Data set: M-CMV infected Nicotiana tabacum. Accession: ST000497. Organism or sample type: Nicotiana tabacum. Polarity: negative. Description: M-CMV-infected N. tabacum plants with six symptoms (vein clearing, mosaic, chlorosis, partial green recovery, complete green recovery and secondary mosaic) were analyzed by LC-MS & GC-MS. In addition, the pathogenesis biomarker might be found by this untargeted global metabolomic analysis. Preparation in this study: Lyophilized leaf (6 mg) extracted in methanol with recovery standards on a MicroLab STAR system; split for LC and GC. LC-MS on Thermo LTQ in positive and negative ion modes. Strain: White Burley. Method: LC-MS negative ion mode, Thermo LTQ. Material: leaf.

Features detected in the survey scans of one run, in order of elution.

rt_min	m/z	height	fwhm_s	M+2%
4.89	296.4	7.0e2	4	-
4.89	630.4	6.7e2	5	-
4.89	425.1	3.6e3	2	-
4.89	370.3	1.0e3	4	-
4.89	477.2	8.3e2	5	-
4.89	448.7	8.1e2	2	-
4.89	548.6	7.3e2	3	-
4.90	423.3	4.4e3	1	-
4.90	169.1	2.8e3	5	-
4.90	376.3	2.0e3	2	-
4.90	701.5	1.2e3	2	-
4.90	414.7	1.2e3	3	-
4.90	711.1	1.0e3	9	-
4.90	655.4	8.8e2	7	-
4.90	721.5	8.8e2	2	-
4.90	639.7	7.6e2	4	-
4.90	537.3	6.8e2	10	-
4.91	381.3	4.2e3	2	-
4.91	349.3	3.7e3	3	-
4.91	382.2	1.9e3	2	-
4.91	364.4	1.5e3	4	-
4.91	520.6	1.2e3	11	-
4.91	268.3	9.9e2	7	-
4.91	719.3	8.0e2	6	-
4.91	330.2	7.8e2	6	-
4.91	388.4	7.3e2	6	-
4.92	667.5	3.7e3	6	-
4.92	699.2	1.6e3	4	-
4.92	440.8	1.5e3	2	-
4.92	668.4	1.4e3	5	-
4.92	689.5	8.9e2	6	-
4.92	772.7	8.0e2	3	-
4.93	399.3	1.3e3	7	-
4.93	518.7	8.6e2	4	-
4.93	608.5	8.4e2	8	-
4.93	475.0	7.4e2	3	-
4.93	671.8	7.1e2	5	-
4.93	759.4	4.0e3	2	-
4.93	201.1	2.7e3	3	-
4.93	401.2	2.6e3	2	-
4.93	525.4	2.3e3	2	-
4.93	649.4	1.3e3	3	-
4.93	559.5	1.2e3	6	-
4.93	650.5	1.0e3	3	-
4.93	876.5	8.3e2	4	-
4.93	681.4	8.0e2	9	-
4.93	259.0	6.9e2	3	-
4.94	551.1	4.1e3	2	-
4.94	307.3	4.0e3	2	-
4.94	435.3	4.0e3	2	-
4.94	361.2	1.8e3	2	-
4.94	567.3	8.2e2	7	-
4.95	393.1	1.7e3	7	-
4.95	674.7	9.9e2	5	-
4.95	625.1	9.2e2	5	-
4.95	479.3	8.7e2	2	-
4.95	648.7	8.1e2	3	-
4.95	731.4	7.0e2	5	-
4.95	638.0	6.7e2	6	-
4.96	715.2	5.6e3	3	-
4.96	344.3	1.6e3	4	-
4.96	372.2	1.4e3	8	-
4.96	643.5	1.0e3	10	-
4.96	669.6	9.9e2	5	-
4.96	519.5	9.7e2	6	-
4.96	805.5	9.3e2	10	-
4.96	869.3	8.0e2	6	-
4.96	194.1	7.1e2	7	-
4.96	555.1	7.0e2	4	-
4.96	573.5	6.8e2	7	-
4.97	211.1	5.0e3	2	-
4.97	287.2	4.1e3	3	-
4.97	351.2	3.0e3	2	-
4.97	238.3	1.7e3	7	-
4.97	371.2	1.6e3	12	-
4.97	456.4	1.3e3	5	-
4.97	461.3	1.2e3	3	-
4.97	591.3	1.2e3	5	-
4.97	342.5	9.7e2	6	-
4.97	427.1	8.9e2	11	-
4.97	434.5	8.3e2	7	-
4.97	354.3	7.6e2	18	-
4.97	618.8	7.5e2	4	-
4.97	441.1	8.6e2	4	-
4.97	687.4	8.6e2	4	-
4.97	454.4	7.7e2	3	-
4.97	927.0	7.5e2	3	-
4.97	728.3	7.3e2	4	-
4.97	564.4	7.3e2	5	-
4.97	502.5	7.1e2	4	-
4.98	108.0	1.3e3	42	-
4.98	714.3	1.3e3	9	-
4.98	440.4	1.2e3	4	-
4.98	415.0	1.2e3	6	-
4.98	230.0	1.1e3	20	-
4.98	498.4	8.5e2	4	-
4.98	385.0	8.1e2	3	-
4.98	754.5	7.1e2	2	-
4.98	612.8	7.1e2	3	-
4.98	770.3	6.9e2	9	-
4.98	738.4	6.6e2	7	-
4.99	336.6	1.7e3	3	-
4.99	254.2	1.7e3	2	-
4.99	376.5	1.7e3	4	-
4.99	387.0	1.3e3	3	-
4.99	96.2	1.2e3	5	-
4.99	729.4	1.2e3	3	-
4.99	581.5	1.1e3	9	-
4.99	585.5	9.7e2	5	-
4.99	587.5	9.5e2	19	-
4.99	708.5	9.4e2	7	-
4.99	418.0	9.2e2	6	-
5.00	307.2	4.5e3	2	-
5.00	356.3	1.8e3	6	-
5.00	236.1	1.8e3	2	-
5.00	436.8	1.2e3	4	-
5.00	709.4	1.2e3	7	-
5.00	252.0	9.1e2	8	-
5.00	874.3	7.7e2	9	-
5.00	613.4	2.3e3	2	-
5.00	557.4	1.2e3	7	-
5.00	330.3	1.2e3	5	-
5.00	740.9	8.9e2	5	-
5.01	645.0	1.1e3	3	-
5.01	268.4	1.1e3	3	-
5.01	931.5	8.6e2	5	-
5.01	721.9	7.9e2	5	-
5.02	853.4	2.2e3	2	-
5.02	904.9	2.1e3	3	-
5.02	228.3	1.7e3	3	-
5.02	352.3	1.1e3	5	-
5.02	547.5	9.4e2	5	-
5.02	806.3	8.8e2	6	-
5.02	799.3	7.1e2	2	-
5.03	545.3	2.1e3	7	-
5.03	527.3	1.7e3	5	-
5.03	370.7	1.2e3	3	-
5.03	595.4	1.0e3	8	-
5.03	442.3	1.0e3	4	-
5.03	202.1	8.3e2	24	-
5.03	517.3	7.4e2	4	-
5.03	432.0	5.8e3	2	21
5.03	675.0	5.2e3	2	-
5.03	379.1	4.6e3	4	-
5.03	368.3	2.9e3	2	-
5.03	235.2	2.8e3	2	-
5.03	378.2	2.6e3	3	-
5.03	663.3	1.5e3	8	-
5.03	407.3	1.4e3	7	-
5.03	774.0	1.4e3	3	-
5.03	820.1	1.3e3	5	-
5.03	413.2	1.2e3	5	-
5.03	771.7	1.1e3	5	-
5.03	588.4	1.0e3	5	-
5.03	410.5	8.9e2	8	-
5.03	885.2	8.0e2	4	-
5.03	705.5	7.1e2	9	-
5.03	409.3	6.9e2	2	-
5.04	428.8	5.8e3	1	-
5.04	442.9	5.8e3	2	-
5.04	359.3	5.2e3	2	-
5.04	221.2	4.3e3	2	-
5.04	144.2	3.8e3	22	-
5.04	428.3	3.6e3	4	-
5.04	405.3	3.4e3	3	-
5.04	685.1	3.4e3	3	-
5.04	707.3	2.3e3	6	-
5.04	625.4	2.2e3	1	-
5.04	273.1	2.1e3	4	-
5.04	449.1	1.3e3	3	-
5.04	469.2	1.2e3	3	-
5.04	403.2	1.1e3	3	-
5.04	775.5	1.1e3	3	-
5.04	780.6	9.9e2	8	-
5.04	772.9	8.9e2	4	-
5.04	416.3	8.7e2	4	-
5.04	744.6	8.0e2	7	-
5.05	475.0	5.1e3	2	-
5.05	697.1	4.3e3	2	-
5.05	491.4	3.9e3	3	-
5.05	251.1	3.2e3	11	-
5.05	412.7	2.9e3	3	-
5.05	451.3	2.3e3	2	-
5.05	391.0	1.4e3	6	-
5.05	680.7	1.2e3	6	-
5.05	240.1	1.1e3	9	-
5.05	484.5	1.0e3	5	-
5.05	677.2	9.7e2	3	-
5.05	458.6	9.3e2	10	-
5.05	457.4	9.1e2	10	-
5.05	204.3	7.7e2	6	-
5.05	683.2	7.3e2	2	-
5.05	389.2	7.2e2	3	-
5.06	305.3	3.9e3	2	-
5.06	474.6	2.4e3	6	-
5.06	629.5	2.3e3	2	-
5.06	651.5	2.0e3	8	-
5.06	603.5	9.6e2	5	-
5.06	673.2	8.6e2	7	-
5.06	937.8	7.5e2	3	-
